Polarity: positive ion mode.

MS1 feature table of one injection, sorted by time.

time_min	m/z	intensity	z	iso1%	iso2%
16.34	690.675	4.1e1	-	-	-
16.34	551.518	3.4e1	-	-	-
16.34	587.512	3.3e1	-	-	-
16.34	186.976	1.8e1	-	-	-
16.34	182.961	1.6e1	-	-	-
16.35	676.673	3.7e1	-	-	-
16.35	699.629	2.4e1	-	-	-
16.35	484.491	2.3e1	-	-	-
16.35	555.574	1.9e1	-	-	-
16.35	407.331	1.9e1	-	-	-
16.35	599.519	1.6e1	-	-	-
16.35	536.506	5.1e1	-	-	-
16.35	628.562	4.1e1	-	-	-
16.35	631.584	3.0e1	-	-	-
16.35	549.506	3.0e1	-	-	-
16.35	523.494	2.8e1	-	-	-
16.35	528.538	2.5e1	-	-	-
16.35	573.508	2.2e1	-	-	-
16.35	597.490	2.1e1	-	-	-
16.36	588.549	4.4e1	-	-	-
16.36	652.654	4.1e1	-	-	-
16.36	560.500	3.0e1	-	-	-
16.36	443.335	2.1e1	-	-	-
16.36	747.554	1.5e1	-	-	-
16.37	607.580	4.8e1	-	-	-
16.37	105.957	1.3e1	-	-	-
16.37	493.441	1.3e1	-	-	-
16.38	548.507	3.8e1	-	-	-
16.38	663.641	2.9e1	-	-	-
16.38	505.440	1.8e1	-	-	-
16.38	511.487	1.8e1	-	-	-
16.39	534.499	3.3e1	-	-	-
16.39	313.235	3.1e1	-	-	-
16.39	706.702	2.8e1	-	-	-
16.39	925.617	1.7e1	-	-	-
16.39	100.015	1.0e1	-	-	-
16.40	673.624	2.9e1	-	-	-
16.40	569.569	2.9e1	-	-	-
16.40	143.958	2.4e1	-	-	-
16.40	385.277	2.4e1	-	-	-
16.40	489.337	1.8e1	-	-	-
16.40	407.325	1.6e1	-	-	-
16.40	672.614	3.6e1	-	-	-
16.40	559.502	2.2e1	-	-	-
16.40	380.330	2.1e1	-	-	-
16.40	754.693	1.9e1	-	-	-
16.40	339.342	1.6e1	-	-	-
16.40	693.696	1.6e1	-	-	-
16.40	504.441	1.5e1	-	-	-
16.41	552.546	5.1e1	-	-	-
16.41	674.632	4.4e1	-	-	-
16.41	734.700	2.6e1	-	-	-
16.41	143.962	2.4e1	-	-	-
16.41	445.281	2.3e1	-	-	-
16.41	927.230	1.8e1	-	-	-
16.41	384.346	1.5e1	-	-	-
16.42	630.589	4.2e1	-	-	-
16.42	506.462	2.2e1	-	-	-
16.42	527.520	1.7e1	-	-	-
16.43	644.603	4.7e1	-	-	-
16.43	406.326	4.4e1	-	-	-
16.43	610.615	4.4e1	-	-	-
16.43	687.621	2.6e1	-	-	-
16.43	273.164	2.0e1	-	-	-
16.43	509.469	1.8e1	-	-	-
16.43	500.502	1.2e1	-	-	-
16.44	619.587	4.5e1	-	-	-
16.44	617.559	4.4e1	-	-	-
16.44	704.679	3.4e1	-	-	-
16.44	100.510	2.9e1	-	-	-
16.44	611.610	2.6e1	-	-	-
16.44	539.532	2.4e1	-	-	-
16.44	250.177	1.3e1	-	-	-
16.45	600.544	3.4e1	-	-	-
16.45	494.466	2.0e1	-	-	-
16.45	832.611	1.8e1	-	-	-
16.45	543.469	1.4e1	-	-	-
16.45	688.496	1.2e1	-	-	-
16.45	763.501	1.2e1	-	-	-
16.46	565.546	3.7e1	-	-	-
16.46	598.610	2.4e1	-	-	-
16.46	699.642	1.9e1	-	-	-
16.46	645.615	3.2e1	-	-	-
16.46	523.486	2.2e1	-	-	-
16.46	491.429	1.6e1	-	-	-
16.46	748.550	1.4e1	-	-	-
16.46	393.304	1.4e1	-	-	-
16.47	696.652	2.7e1	-	-	-
16.47	708.495	2.5e1	-	-	-
16.48	567.551	4.3e1	-	-	-
16.48	182.188	4.1e1	-	-	-
16.48	657.594	2.8e1	-	-	-
16.48	643.586	2.7e1	-	-	-
16.48	532.469	2.2e1	-	-	-
16.48	664.449	1.7e1	-	-	-
16.49	631.588	4.8e1	-	-	-
16.49	523.496	2.4e1	-	-	-
16.49	243.895	1.2e1	-	-	-
16.49	142.100	1.0e1	-	-	-
16.50	536.506	4.5e1	-	-	-
